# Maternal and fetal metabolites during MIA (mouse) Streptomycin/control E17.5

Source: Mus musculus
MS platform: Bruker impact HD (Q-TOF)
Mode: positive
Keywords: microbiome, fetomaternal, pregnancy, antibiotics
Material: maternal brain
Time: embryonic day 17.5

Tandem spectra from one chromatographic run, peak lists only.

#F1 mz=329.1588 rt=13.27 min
m/z,norm. int.
329.158,1.00
281.917,0.17
149.061,0.14
104.973,0.12
268.998,0.11
327.221,0.11
263.899,0.10
284.141,0.10
235.855,0.07
248.866,0.07
266.906,0.07
287.111,0.07
162.907,0.07
203.029,0.07
304.926,0.07
222.865,0.06
243.042,0.06
235.786,0.06

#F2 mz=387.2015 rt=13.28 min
m/z,norm. int.
387.199,1.00
385.254,0.20
385.292,0.12
385.187,0.07
341.070,0.05
354.785,0.05
385.139,0.04
383.148,0.04
300.198,0.04
283.142,0.04
370.291,0.03
341.186,0.03

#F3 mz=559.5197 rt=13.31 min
m/z,norm. int.
559.518,1.00
556.376,0.05
183.063,0.03
457.273,0.02
515.337,0.02
479.833,0.02
411.257,0.02
173.012,0.02
516.211,0.02
417.239,0.02
247.129,0.01
300.973,0.01
263.236,0.01
278.004,0.01
489.450,0.01
226.914,0.01
375.667,0.01
124.086,0.01

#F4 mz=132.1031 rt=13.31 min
m/z,norm. int.
132.102,1.00
86.098,0.69
111.021,0.37
121.968,0.28
97.009,0.20
119.975,0.20
89.001,0.19
106.015,0.18
120.967,0.18
88.005,0.17
112.020,0.17
78.997,0.16
109.014,0.16
91.057,0.13

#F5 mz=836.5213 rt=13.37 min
m/z,norm. int.
836.517,1.00
184.074,0.20
832.581,0.13
465.231,0.09
373.214,0.09
833.591,0.09
329.245,0.08
167.979,0.07
146.983,0.06
773.515,0.06
650.534,0.05
185.994,0.05
487.224,0.04
287.190,0.04
775.537,0.03
226.024,0.03
345.240,0.03
832.666,0.03

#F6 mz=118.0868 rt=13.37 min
m/z,norm. int.
118.088,1.00
116.964,0.11
117.961,0.07

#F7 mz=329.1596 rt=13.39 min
m/z,norm. int.
329.158,1.00
91.980,0.17
281.903,0.12
283.151,0.12
159.978,0.10
236.908,0.10
151.022,0.09
175.035,0.09
263.889,0.09
327.263,0.08
231.891,0.08
262.892,0.08
249.948,0.08
258.892,0.08
270.979,0.08
280.903,0.08
177.165,0.07
190.897,0.07

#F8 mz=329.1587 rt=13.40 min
m/z,norm. int.
329.158,1.00
90.978,0.22
283.149,0.12
228.136,0.10
158.964,0.10
263.891,0.09
285.917,0.08
327.375,0.07
279.909,0.07
285.172,0.07
275.259,0.07
101.066,0.06
190.898,0.06
240.863,0.06
82.945,0.06
118.966,0.06
149.057,0.06
221.872,0.06

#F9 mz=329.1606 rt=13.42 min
m/z,norm. int.
329.161,1.00
90.978,0.47
283.155,0.14
240.269,0.10
286.313,0.09
212.884,0.09
283.859,0.09
262.941,0.09
212.173,0.08
263.899,0.08
289.157,0.07
281.907,0.07
283.219,0.07
134.012,0.06
289.209,0.06
327.173,0.06
237.894,0.06
216.924,0.06

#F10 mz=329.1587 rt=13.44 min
m/z,norm. int.
329.160,1.00
90.977,0.15
234.904,0.10
284.168,0.09
283.164,0.09
262.904,0.09
303.921,0.09
190.905,0.07
258.891,0.06
198.116,0.06
198.137,0.05
286.901,0.05
327.334,0.05
235.911,0.05
129.096,0.05
155.111,0.05
196.174,0.05
263.889,0.05

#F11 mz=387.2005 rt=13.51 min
m/z,norm. int.
387.202,1.00
385.261,0.38
341.200,0.11
385.218,0.08
203.171,0.06
217.015,0.05
149.063,0.05
303.228,0.05
149.023,0.04
216.919,0.04
327.830,0.04
361.022,0.04
90.981,0.04
344.180,0.04
317.976,0.04
329.160,0.04
321.166,0.04
339.355,0.04

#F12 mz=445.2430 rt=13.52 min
m/z,norm. int.
445.240,1.00
443.340,0.14
443.303,0.11
399.230,0.06
153.102,0.05
200.946,0.05
216.936,0.05
109.103,0.05
228.895,0.05
225.110,0.04
353.233,0.04
389.165,0.04
408.239,0.04
107.966,0.04
271.980,0.04
204.991,0.04
278.923,0.04
385.158,0.04
